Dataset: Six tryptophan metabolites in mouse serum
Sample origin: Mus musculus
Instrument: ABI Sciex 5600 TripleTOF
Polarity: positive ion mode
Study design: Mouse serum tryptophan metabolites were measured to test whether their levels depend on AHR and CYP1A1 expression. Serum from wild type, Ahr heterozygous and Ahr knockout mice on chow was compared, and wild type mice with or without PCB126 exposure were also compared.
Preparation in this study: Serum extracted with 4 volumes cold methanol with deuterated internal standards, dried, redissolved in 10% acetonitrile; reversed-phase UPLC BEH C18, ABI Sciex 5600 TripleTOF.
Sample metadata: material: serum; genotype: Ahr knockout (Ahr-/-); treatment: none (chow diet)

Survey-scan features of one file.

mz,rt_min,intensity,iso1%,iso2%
245.0774,3.80,5.5e1,-,-
182.9633,3.80,4.9e1,-,-
369.1551,3.84,8.9e2,-,-
84.9593,3.84,5.8e1,-,-
228.0830,3.89,5.9e2,-,-
91.0546,3.89,3.5e2,-,-
171.0626,3.89,3.0e2,-,-
249.0608,3.89,2.7e2,-,-
61.0071,3.89,1.1e2,-,-
247.1283,3.93,4.6e2,-,-
137.0596,3.93,2.9e2,-,-
123.0436,3.93,2.0e2,-,-
89.9392,3.93,1.8e2,-,-
121.0645,3.93,1.5e2,-,-
126.9641,3.93,8.2e1,-,-
236.9416,3.97,1.7e2,-,-
127.0383,3.97,1.7e2,-,-
239.0916,3.97,1.6e2,-,-
371.3156,3.97,8.6e1,-,-
328.1460,3.97,8.1e1,-,-
136.0607,3.97,6.5e1,-,-
821.3658,3.97,6.4e1,-,-
413.1551,4.06,4.3e2,-,-
386.1498,4.06,9.4e1,-,-
417.4189,4.10,8.2e2,-,-
182.0811,4.10,6.7e2,-,-
136.0752,4.10,6.5e2,-,-
271.1150,4.10,4.9e2,-,-
213.1118,4.10,2.4e2,-,-
195.1011,4.10,1.4e2,-,-
177.0906,4.10,1.3e2,-,-
202.9509,4.10,5.3e1,-,-
145.9533,4.10,3.7e1,-,-
229.1529,4.15,1.5e2,-,-
319.1364,4.15,1.0e2,-,-
288.9007,4.15,6.9e1,-,-
284.8693,4.15,6.9e1,-,-
136.9211,4.15,6.2e1,-,-
123.9645,4.15,3.5e1,-,-
239.1488,4.19,1.0e3,-,-
199.0954,4.19,9.1e2,-,-
207.0625,4.19,7.1e2,-,-
197.1278,4.19,5.6e2,-,-
230.1384,4.19,3.9e2,-,-
367.1514,4.19,2.7e2,-,-
163.0753,4.19,2.4e2,-,-
135.0809,4.19,1.8e2,-,-
289.0883,4.19,1.5e2,-,-
371.1015,4.19,1.3e2,-,-
301.1419,4.19,1.2e2,-,-
511.1538,4.19,1.1e2,-,-
195.0641,4.19,7.4e1,-,-
53.8443,4.19,6.9e1,-,-
133.9273,4.19,5.5e1,-,-
310.8527,4.19,5.1e1,-,-
232.9077,4.19,4.0e1,-,-
234.9470,4.23,1.2e2,-,-
190.9340,4.23,1.0e2,-,-
436.3413,4.23,9.5e1,-,-
332.0930,4.23,7.4e1,-,-
156.9652,4.23,7.3e1,-,-
69.0102,4.23,4.8e1,-,-
157.0833,4.28,5.7e2,-,-
114.0904,4.28,3.9e2,-,-
416.2126,4.28,1.2e2,-,-
182.9619,4.28,7.2e1,-,-
98.9611,4.28,5.8e1,-,-
149.0750,4.32,6.1e2,-,-
283.1253,4.36,1.2e3,-,-
190.0495,4.36,6.3e2,-,-
225.1198,4.36,1.2e2,-,-
245.0993,4.40,1.2e3,-,-
347.0372,4.40,9.0e2,-,-
445.1156,4.40,8.2e2,-,-
141.0903,4.40,6.4e2,-,-
95.0845,4.40,6.3e2,-,-
281.1125,4.40,5.4e2,-,-
140.0678,4.40,4.9e2,-,-
249.1828,4.40,1.7e2,-,-
359.2036,4.40,7.7e1,-,-
413.2663,4.45,2.3e2,-,-
195.9139,4.45,1.7e2,-,-
245.0789,4.45,1.4e2,-,-
185.1134,4.45,9.6e1,-,-
98.9842,4.45,7.3e1,-,-
137.0592,4.49,1.2e3,-,-
155.0695,4.49,8.5e2,-,-
114.0907,4.49,3.9e2,-,-
423.0656,4.49,3.1e2,-,-
122.9636,4.49,3.0e2,-,-
81.0691,4.49,2.4e2,-,-
127.0755,4.49,2.3e2,-,-
313.1421,4.49,2.2e2,-,-
309.1998,4.49,1.7e2,-,-
215.0887,4.49,1.7e2,-,-
139.0749,4.49,1.3e2,-,-
292.1038,4.49,7.7e1,-,-
349.1470,4.49,7.4e1,-,-
291.1403,4.53,4.3e2,-,-
182.0798,4.53,2.8e2,-,-
